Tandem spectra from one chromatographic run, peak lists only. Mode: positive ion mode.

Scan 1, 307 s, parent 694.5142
ProductMz & relative abundance \\
184.0734 & 368 \\
280.2550 & 181 \\
448.7827 & 172 \\
474.4664 & 695 \\
492.4819 & 592 \\
579.5382 & 2342 \\
664.9574 & 139 \\
664.9813 & 302 \\
677.4393 & 164 \\
694.5167 & 9999 \\

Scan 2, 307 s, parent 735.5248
ProductMz & relative abundance \\
184.0729 & 2258 \\
185.0760 & 559 \\
550.4810 & 368 \\
576.4977 & 515 \\
638.4393 & 458 \\
676.4603 & 472 \\
676.5435 & 1909 \\
677.5483 & 9999 \\
697.5322 & 576 \\
705.5118 & 679 \\

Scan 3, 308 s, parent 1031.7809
ProductMz & relative abundance \\
694.4982 & 747 \\
694.5410 & 881 \\
697.5258 & 1431 \\
698.5081 & 241 \\
700.4697 & 402 \\
701.4805 & 241 \\
837.4556 & 527 \\
837.4925 & 381 \\
1001.9839 & 288 \\
1031.7793 & 9999 \\

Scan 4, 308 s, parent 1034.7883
ProductMz & relative abundance \\
413.2589 & 717 \\
514.4556 & 761 \\
638.4541 & 4136 \\
643.2674 & 1150 \\
644.2972 & 1960 \\
697.4844 & 1596 \\
697.5215 & 9999 \\
698.5104 & 444 \\
698.5359 & 1486 \\
700.4861 & 533 \\

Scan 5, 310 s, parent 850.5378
ProductMz & relative abundance \\
313.2722 & 341 \\
351.2908 & 430 \\
573.4890 & 9999 \\
667.5307 & 594 \\
791.5181 & 679 \\
832.5800 & 741 \\
833.5191 & 1630 \\

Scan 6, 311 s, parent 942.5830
ProductMz & relative abundance \\
520.5049 & 9999 \\
586.1917 & 2558 \\
700.5814 & 2724 \\
808.4070 & 3057 \\
808.4388 & 2899 \\
844.5915 & 4416 \\
844.6184 & 6734 \\
862.6046 & 3730 \\
862.6456 & 2994 \\
882.4653 & 3525 \\

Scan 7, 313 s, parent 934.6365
ProductMz & relative abundance \\
471.2381 & 470 \\
527.2995 & 862 \\
581.2396 & 487 \\
637.2999 & 716 \\
675.3532 & 448 \\
693.3649 & 1127 \\
731.4147 & 739 \\
749.4262 & 1852 \\
805.4882 & 579 \\
934.6404 & 9999 \\

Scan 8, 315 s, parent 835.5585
ProductMz & relative abundance \\
184.0740 & 1334 \\
364.1848 & 747 \\
575.5044 & 7626 \\
704.5222 & 799 \\
723.5630 & 1161 \\
775.4879 & 1169 \\
776.5847 & 856 \\
777.5829 & 9999 \\
817.5708 & 712 \\
835.5616 & 7812 \\

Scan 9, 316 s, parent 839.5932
ProductMz & relative abundance \\
339.2897 & 9999 \\
340.2931 & 8368 \\
385.2745 & 4848 \\
386.2768 & 5419 \\
650.5252 & 624 \\
786.5169 & 754 \\
804.5157 & 3415 \\
822.5319 & 6640 \\

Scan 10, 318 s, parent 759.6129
ProductMz & relative abundance \\
184.0716 & 1921 \\
364.2920 & 469 \\
574.4939 & 885 \\
618.5106 & 473 \\
699.5454 & 401 \\
701.5569 & 9999 \\

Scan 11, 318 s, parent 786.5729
ProductMz & relative abundance \\
184.0716 & 1725 \\
627.5284 & 427 \\
645.5417 & 1348 \\
728.5220 & 8637 \\
768.5480 & 476 \\
786.5670 & 9999 \\

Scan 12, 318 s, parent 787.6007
ProductMz & relative abundance \\
184.0718 & 1938 \\
185.0759 & 376 \\
646.5495 & 1330 \\
704.5193 & 361 \\
728.5195 & 645 \\
729.5255 & 9999 \\
769.5693 & 412 \\

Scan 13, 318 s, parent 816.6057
ProductMz & relative abundance \\
184.0732 & 1235 \\
339.2885 & 2705 \\
340.2944 & 336 \\
362.2748 & 337 \\
363.2899 & 1953 \\
729.5227 & 313 \\
798.5789 & 550 \\
799.5270 & 649 \\
799.5617 & 597 \\
816.6001 & 9999 \\

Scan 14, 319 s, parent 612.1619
ProductMz & relative abundance \\
207.0321 & 1509 \\
223.0642 & 2496 \\
281.0527 & 9999 \\
297.0816 & 5458 \\
299.0566 & 1274 \\
355.0700 & 8495 \\
371.0982 & 772 \\
373.0887 & 967 \\
595.1362 & 2539 \\
612.1594 & 9525 \\

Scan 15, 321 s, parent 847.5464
ProductMz & relative abundance \\
184.0702 & 557 \\
365.3011 & 1799 \\
365.3154 & 430 \\
385.2737 & 1294 \\
587.5105 & 432 \\
729.5298 & 482 \\
787.5049 & 1708 \\
803.5118 & 561 \\
830.5353 & 713 \\
847.5552 & 9999 \\

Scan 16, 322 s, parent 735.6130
ProductMz & relative abundance \\
184.0720 & 2758 \\
339.2880 & 807 \\
340.2933 & 828 \\
549.4878 & 813 \\
550.4897 & 7507 \\
677.5569 & 9999 \\

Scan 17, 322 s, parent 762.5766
ProductMz & relative abundance \\
184.0722 & 1461 \\
704.5202 & 9999 \\
762.5731 & 2885 \\

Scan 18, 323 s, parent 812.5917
ProductMz & relative abundance \\
184.0725 & 1840 \\
623.4952 & 491 \\
627.5356 & 332 \\
754.5375 & 9999 \\

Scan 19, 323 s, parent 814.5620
ProductMz & relative abundance \\
184.0733 & 633 \\
337.2733 & 495 \\
339.2876 & 7402 \\
361.2720 & 5937 \\
363.2905 & 410 \\
756.5416 & 990 \\
779.5202 & 933 \\
796.5798 & 775 \\
797.5255 & 3855 \\
814.5693 & 9999 \\

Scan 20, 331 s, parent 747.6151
ProductMz & relative abundance \\
184.0730 & 3003 \\
575.5025 & 3755 \\
689.5587 & 9999 \\

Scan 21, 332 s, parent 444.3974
ProductMz & relative abundance \\
71.0882 & 322 \\
121.1039 & 355 \\
139.1124 & 1058 \\
185.1177 & 7607 \\
203.1282 & 649 \\
297.2439 & 1282 \\
315.2502 & 2151 \\
427.3780 & 9999 \\
444.4031 & 1665 \\

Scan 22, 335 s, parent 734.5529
ProductMz & relative abundance \\
184.0725 & 1147 \\
185.0759 & 414 \\
186.0763 & 427 \\
187.0802 & 113 \\
549.4863 & 2330 \\
593.4833 & 265 \\
734.5508 & 9999 \\

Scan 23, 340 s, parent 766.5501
ProductMz & relative abundance \\
184.0728 & 2262 \\
313.2726 & 9999 \\
339.2888 & 8514 \\
341.3059 & 1028 \\
577.5133 & 1472 \\
625.5106 & 3669 \\
730.5408 & 1100 \\
731.5229 & 1628 \\
749.5344 & 4517 \\
752.5209 & 1555 \\

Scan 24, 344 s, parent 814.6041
ProductMz & relative abundance \\
184.0731 & 1300 \\
756.5538 & 9999 \\
814.6021 & 2546 \\

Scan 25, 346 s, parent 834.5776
ProductMz & relative abundance \\
184.0733 & 1206 \\
563.3561 & 269 \\
576.3625 & 158 \\
647.4516 & 217 \\
649.5184 & 1420 \\
675.4821 & 412 \\
676.4609 & 330 \\
703.5696 & 356 \\
704.4811 & 155 \\
834.5812 & 9999 \\

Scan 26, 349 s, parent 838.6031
ProductMz & relative abundance \\
184.0712 & 1044 \\
578.5208 & 1094 \\
653.5420 & 1032 \\
780.5541 & 9999 \\
838.5936 & 3437 \\

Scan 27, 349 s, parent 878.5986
ProductMz & relative abundance \\
313.2737 & 429 \\
601.5193 & 9999 \\
861.5479 & 1608 \\

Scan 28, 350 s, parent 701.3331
ProductMz & relative abundance \\
184.0700 & 1940 \\
285.2362 & 318 \\
521.4840 & 309 \\
559.4790 & 1317 \\
560.4794 & 9999 \\

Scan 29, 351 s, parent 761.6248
ProductMz & relative abundance \\
184.0727 & 2296 \\
576.5051 & 664 \\
703.5750 & 9999 \\

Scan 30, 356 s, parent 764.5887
ProductMz & relative abundance \\
184.0726 & 1711 \\
579.5263 & 489 \\
623.5013 & 1992 \\
706.5376 & 9999 \\
764.5779 & 4030 \\

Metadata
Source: Homo sapiens
Study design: Lipidomics of HuH-7_Lok liver cell lines with stable overexpression or shRNA knockdown of NAFLD-associated genes such as PNPLA3, GCKR, PPP1R3B and TM6SF2. All cells were loaded with oleate-BSA before collection. The design compares modified lines with vector or non-targeting controls.
Treatment: BSA-oleate
Medium: delipidated serum DMEM
Genotype: TM6SF2 knockdown (shRNA)
Strain: HuH-7_Lok
Dose: 200 µM oleate for 24 h
Material: HuH-7_Lok liver cell line cells
Data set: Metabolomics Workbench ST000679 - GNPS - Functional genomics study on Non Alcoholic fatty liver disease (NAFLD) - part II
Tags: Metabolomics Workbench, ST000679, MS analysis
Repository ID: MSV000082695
